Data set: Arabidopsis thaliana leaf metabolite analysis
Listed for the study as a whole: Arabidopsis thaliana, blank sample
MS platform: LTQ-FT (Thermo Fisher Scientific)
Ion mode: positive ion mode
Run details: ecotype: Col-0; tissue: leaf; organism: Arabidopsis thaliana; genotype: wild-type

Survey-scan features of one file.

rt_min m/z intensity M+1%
29.13 1139.652 1.4e4 -
29.14 840.343 1.9e4 -
29.14 503.191 1.7e4 -
29.14 309.994 6.5e3 -
29.16 538.228 2.9e4 -
29.16 810.386 1.1e4 51
29.19 235.183 8.0e3 -
29.25 236.184 2.8e4 -
29.28 714.188 2.1e4 -
29.29 609.263 8.4e3 -
29.31 473.202 2.2e4 -
29.34 1123.362 4.1e4 67
29.34 249.206 1.7e4 -
29.35 1179.316 3.2e4 -
29.35 601.153 1.8e4 -
29.37 433.118 1.1e4 -
29.38 545.199 2.8e4 -
29.38 579.195 7.8e3 -
29.40 309.004 1.2e4 -
29.40 579.141 7.6e3 -
29.43 1101.644 8.2e3 -
29.45 736.317 1.7e4 -
29.51 235.178 2.1e4 -
29.51 1120.729 1.5e4 -
29.52 236.184 2.8e4 -
29.52 512.206 2.2e4 -
29.54 308.003 1.1e4 -
29.55 611.287 1.1e4 -
29.64 249.206 2.0e4 -
29.66 714.187 1.2e4 -
29.69 609.290 1.9e4 -
29.69 1139.652 1.2e4 -
29.78 236.184 3.3e4 -
29.78 311.995 2.5e4 -
29.78 376.042 2.0e4 -
29.81 810.387 9.7e3 -
29.87 236.184 2.6e4 -
29.87 378.029 6.7e3 -
29.89 380.032 3.7e4 -
29.89 799.340 2.3e4 -
29.90 309.004 1.2e4 -
30.00 1140.656 1.2e4 -
30.00 376.031 7.6e3 -
30.06 811.919 1.9e4 -
30.07 271.188 1.3e4 -
30.09 1139.651 1.5e4 -
30.10 309.004 1.2e4 -
30.10 1147.757 9.6e3 -
30.15 552.207 1.7e4 -
30.15 609.264 1.0e4 -
30.18 810.387 8.1e3 -
30.19 412.218 1.3e4 -
30.22 395.191 2.2e4 -
30.22 1139.653 1.4e4 -
30.24 1120.729 1.7e4 -
30.25 607.265 9.6e3 -
30.27 235.183 3.5e4 -
30.27 379.038 1.7e4 -
30.35 609.290 1.5e4 -
30.38 668.218 3.4e4 -
30.39 374.145 2.4e4 -
30.42 309.993 8.5e3 -
30.45 236.184 2.9e4 -
30.48 808.797 2.4e4 -
30.51 399.122 4.2e4 -
30.51 808.671 2.7e4 -
30.55 558.052 1.8e4 -
30.56 1077.725 3.7e4 -
30.56 1077.560 3.0e4 -
30.56 311.995 2.7e4 -
30.56 811.437 8.4e3 -
30.57 924.339 3.0e4 -
30.57 496.106 2.2e4 -
30.59 235.183 1.9e4 -
30.61 924.481 2.8e4 -
30.61 923.766 2.7e4 -
30.61 377.041 1.7e4 -
30.62 1077.894 3.6e4 73
30.62 378.039 1.7e4 -
30.62 309.993 7.9e3 -
30.63 310.000 1.6e4 -
30.67 609.290 1.2e4 -
30.68 409.077 2.9e4 -
30.70 1078.061 3.6e4 -
30.70 249.206 2.0e4 -
30.70 811.919 1.5e4 -
30.70 376.031 1.0e4 -
30.71 1459.294 2.3e4 -
30.71 383.112 1.8e4 -
30.73 1319.450 3.7e4 66
30.73 236.184 3.3e4 -
30.73 1165.499 2.8e4 143
30.73 806.122 2.8e4 -
30.73 517.134 2.6e4 -
30.79 668.219 2.4e4 -
30.85 249.206 2.1e4 -
30.85 610.294 1.1e4 -
30.86 271.188 1.3e4 -
30.86 1101.643 8.2e3 -
30.88 236.184 2.5e4 -
30.89 235.183 3.6e4 -
30.94 249.206 2.0e4 -
30.94 1120.728 1.6e4 -
30.95 1411.302 2.4e4 -
30.95 1102.645 1.1e4 -
30.98 409.076 2.4e4 -
31.01 1149.988 3.4e4 -
31.01 564.143 1.4e4 -
31.01 378.039 1.3e4 -
31.01 697.159 7.8e3 -
31.03 1287.422 3.1e4 -
31.03 545.129 1.5e4 -
31.04 1380.277 1.4e4 -
31.04 774.097 1.2e4 -
31.06 371.206 1.8e4 -
31.06 696.155 1.5e4 -
31.07 409.076 2.1e4 -
31.07 309.004 1.5e4 -
31.09 1149.486 2.0e4 108
31.09 310.000 1.4e4 -
31.09 698.120 1.3e4 -
31.13 552.207 3.0e4 -
31.15 924.338 8.8e3 -
31.17 811.919 1.5e4 -
31.18 236.184 2.6e4 -
31.18 311.995 2.0e4 -
31.26 376.031 1.1e4 -
31.26 271.188 1.1e4 -
31.27 376.042 1.5e4 -
31.29 524.176 4.1e4 -
31.29 373.128 1.9e4 -
31.29 529.131 1.7e4 -
31.33 680.154 1.8e4 -
31.33 1125.631 5.5e3 -
31.35 1438.372 4.1e4 67
31.36 236.184 2.8e4 -
31.36 545.129 2.6e4 -
31.36 1165.499 1.8e4 152
31.36 729.184 8.1e3 -
31.38 525.087 2.9e4 -
31.39 1319.448 2.0e4 -
31.39 1139.651 1.2e4 -
31.41 811.919 1.9e4 -
31.41 1101.643 1.2e4 -
31.47 308.003 1.2e4 -
31.53 500.176 2.9e4 -
31.55 1126.687 3.7e4 -
31.55 540.613 1.5e4 -
31.55 522.158 1.2e4 -
31.55 1125.629 9.9e3 -
31.55 696.178 8.3e3 -
31.56 609.290 1.5e4 -
31.62 609.264 8.2e3 -
31.65 538.228 2.2e4 -
31.67 306.097 2.4e4 -
31.68 323.124 3.2e4 -
31.73 249.206 1.8e4 -
31.74 311.995 2.6e4 -
31.76 524.176 3.9e4 -
31.77 529.131 1.7e4 -
31.79 696.177 3.0e4 38
31.82 379.038 2.0e4 -
31.82 525.088 1.6e4 -
31.88 728.180 1.8e4 -
31.89 383.113 1.3e4 -
31.89 730.150 1.3e4 -
31.91 1319.451 2.7e4 103
31.91 409.077 2.1e4 -
31.91 749.123 1.9e4 -
31.93 311.995 2.6e4 -
31.93 249.206 2.0e4 -
31.94 380.032 3.7e4 -
31.94 236.184 3.1e4 -
31.94 1165.501 2.3e4 131
31.94 811.920 1.9e4 -
31.99 271.188 1.4e4 -
32.00 236.184 2.4e4 -
32.02 1123.564 8.3e3 -
32.03 1101.732 1.1e4 -
32.03 378.029 9.6e3 -
32.08 310.000 9.6e3 -
32.11 609.263 9.9e3 -
32.12 311.001 1.2e4 -
32.14 376.042 1.4e4 -
32.15 371.206 1.6e4 -
32.19 1123.623 2.7e4 105
32.19 1139.652 2.0e4 -
32.20 426.233 1.4e4 -
32.22 249.206 1.7e4 -
32.34 1101.646 9.8e3 -
32.38 714.188 2.1e4 -
32.40 376.041 1.3e4 -
32.40 310.000 1.2e4 -
32.46 1125.632 1.4e4 -
32.47 1146.750 2.2e4 -
32.47 811.920 1.6e4 -
32.54 426.233 3.5e4 -
32.55 1120.731 1.2e4 -
32.57 409.207 2.6e4 -
32.57 376.042 1.7e4 -
32.58 980.454 2.6e4 -
32.58 311.995 2.6e4 -
32.58 524.176 2.1e4 -
32.58 363.068 1.8e4 -
32.60 530.100 4.1e4 -
32.64 1063.214 4.0e4 67
32.64 1038.273 2.9e4 -
32.64 1401.277 2.8e4 -
32.64 1067.179 1.7e4 -
32.64 207.064 1.5e4 -
32.66 681.166 2.7e4 -
32.66 980.956 2.4e4 -
32.67 363.069 2.5e4 -
32.67 404.095 2.4e4 -
32.67 1074.155 2.0e4 -
32.67 225.077 1.6e4 -
32.69 236.184 3.3e4 -
32.69 225.074 2.5e4 -
32.70 1043.212 2.2e4 -
32.70 1061.201 1.9e4 -
32.75 354.176 2.8e4 -
32.75 811.919 2.3e4 -
32.75 431.189 2.1e4 -
32.75 698.170 1.9e4 -
32.78 477.059 2.4e4 -
32.82 371.206 1.9e4 -
32.87 949.360 2.6e4 -
32.87 378.039 1.6e4 -
32.88 393.188 2.3e4 -
32.88 980.956 2.2e4 -
32.90 207.065 3.3e4 -
32.91 609.264 1.4e4 -
32.93 363.072 1.2e4 -
32.94 524.176 2.6e4 -
32.94 307.996 9.9e3 -
32.96 436.032 1.8e4 -
32.97 249.206 2.1e4 -
33.00 1120.729 1.4e4 -
33.00 611.287 9.9e3 -
33.02 714.187 2.4e4 -
33.06 376.031 8.1e3 -
33.10 311.001 1.0e4 -
33.11 609.290 1.5e4 -
33.13 426.233 1.4e4 -
33.13 309.993 7.3e3 -
33.14 1146.753 1.5e4 -
33.14 1101.645 9.5e3 -
33.16 611.287 1.1e4 -
33.19 309.004 1.2e4 -
33.19 376.031 7.3e3 -
33.20 379.038 1.9e4 -
33.20 1120.729 1.7e4 -
33.22 540.612 1.6e4 -
33.23 236.184 2.7e4 -
33.23 404.155 2.0e4 -
33.23 376.042 1.8e4 -
33.23 810.387 1.1e4 -
33.26 633.256 1.6e4 -
33.26 311.001 1.0e4 -
33.35 426.233 2.7e4 -
33.35 409.207 1.1e4 -
33.40 868.374 3.7e4 48
33.40 540.946 1.3e4 -
33.40 810.889 6.3e3 -
33.45 271.188 1.4e4 -
33.55 913.241 1.3e4 -
33.57 662.280 2.0e4 -
33.58 810.888 6.5e3 -
33.63 1120.729 1.2e4 -
33.64 481.191 3.3e4 -
33.64 249.206 2.2e4 -
33.64 465.096 2.1e4 -
33.64 271.188 1.2e4 -
33.66 308.003 1.1e4 -
33.67 953.422 1.6e4 -
33.67 377.041 1.4e4 -
33.75 388.160 4.1e4 -
33.75 1102.646 7.3e3 -
33.77 378.039 1.8e4 -
33.78 236.184 2.8e4 -
33.80 607.265 1.5e4 -
33.80 498.219 1.1e4 -
33.83 249.206 1.8e4 -
33.84 376.032 9.6e3 -
33.89 540.612 1.1e4 -
33.93 1140.656 1.1e4 -
33.96 377.041 1.7e4 -
33.98 311.995 2.6e4 -
34.07 1125.631 9.1e3 -
34.10 249.206 2.4e4 -
34.11 742.219 4.1e4 -
34.13 607.264 1.8e4 -
34.13 308.003 1.3e4 -
34.13 1146.756 1.1e4 -
34.17 913.239 2.6e4 -
34.19 980.303 2.1e4 -
34.28 309.999 3.9e4 -
34.28 1123.390 1.8e4 -
34.34 633.256 2.7e4 -
34.36 311.995 2.8e4 -
34.36 378.039 1.6e4 -
34.40 236.184 2.2e4 -
34.40 311.001 1.1e4 -
34.48 607.265 1.4e4 -
34.48 693.166 1.3e4 -
34.49 710.193 2.7e4 -
34.49 309.004 1.0e4 -
34.54 376.042 2.0e4 -
34.54 307.996 7.7e3 -
34.58 379.039 1.7e4 -
34.60 1120.729 2.1e4 -
34.61 1140.655 1.7e4 -
34.63 607.265 1.1e4 -
34.66 1036.454 2.8e4 69
34.66 953.443 1.9e4 -
34.69 910.385 2.8e4 -
34.70 235.173 7.2e3 -
34.72 811.919 2.1e4 -
34.75 747.175 2.1e4 -
34.75 308.003 2.0e4 -
34.78 693.167 2.9e4 -
34.80 376.042 2.2e4 -
34.84 479.189 3.0e4 -
34.86 609.264 1.4e4 -
34.89 563.140 2.3e4 -
34.90 612.192 3.7e4 -
34.98 378.039 1.5e4 -
34.99 249.206 2.1e4 -
35.05 540.612 2.7e4 -
35.08 1120.729 1.9e4 -
35.10 457.207 3.3e4 -
35.10 607.266 1.7e4 -
35.11 734.317 2.3e4 89
35.11 1140.654 1.8e4 -
35.13 503.321 2.3e4 -
35.14 540.947 2.0e4 -
35.17 1051.471 2.4e4 -
35.19 271.188 1.5e4 -
35.23 1050.469 3.3e4 -
35.25 512.234 2.3e4 -
35.25 647.271 1.5e4 -
35.27 377.041 1.8e4 -
35.27 309.004 1.1e4 -
35.33 311.995 3.0e4 -
35.36 308.003 1.5e4 -
35.39 378.039 1.4e4 -
35.40 1125.632 1.1e4 -
35.45 236.184 2.3e4 -
35.45 377.041 1.9e4 -
35.45 1140.655 1.1e4 -
35.46 1078.464 2.1e4 -
35.49 368.192 2.0e4 -
35.54 495.207 1.7e4 -
35.55 202.126 1.7e4 -
35.55 810.888 7.6e3 -
35.63 741.324 1.7e4 -
35.72 380.032 4.1e4 -
35.73 755.322 1.3e4 -
35.80 1148.541 2.3e4 -
35.81 1178.585 1.7e4 -
35.83 646.300 2.5e4 -
35.86 540.612 1.7e4 -
35.87 1164.573 2.3e4 -
35.87 271.188 1.1e4 -
35.87 810.386 9.4e3 -
35.87 1125.631 9.2e3 -
35.89 236.184 3.5e4 -
35.89 1078.499 2.4e4 -
35.89 953.429 2.2e4 -
35.89 311.995 2.1e4 -
35.90 1127.688 1.1e4 -
35.92 1140.654 1.6e4 -
35.92 609.264 1.4e4 -
35.95 333.144 2.2e4 -
35.96 1165.578 1.4e4 -
35.99 609.291 2.0e4 -
36.02 506.165 3.3e4 -
36.04 459.128 2.4e4 -
36.05 271.188 1.4e4 -
36.08 1148.541 1.9e4 -
36.10 607.264 1.5e4 -
36.14 1120.728 2.3e4 -
36.16 379.038 2.1e4 -
36.17 811.919 2.8e4 -
36.19 311.995 3.1e4 -
36.19 308.003 1.4e4 -
36.28 236.184 3.4e4 -
36.30 609.264 1.0e4 -
36.39 1140.657 2.4e4 -
36.39 611.288 1.1e4 -
36.43 1162.558 2.4e4 76
36.45 1192.605 2.7e4 -
36.51 536.306 2.7e4 -
36.52 236.184 3.3e4 -
36.55 309.004 1.7e4 -
36.63 540.946 1.6e4 -
36.69 249.206 1.2e4 -
36.72 380.032 3.8e4 -
36.72 311.995 2.8e4 -
36.74 540.613 2.3e4 -
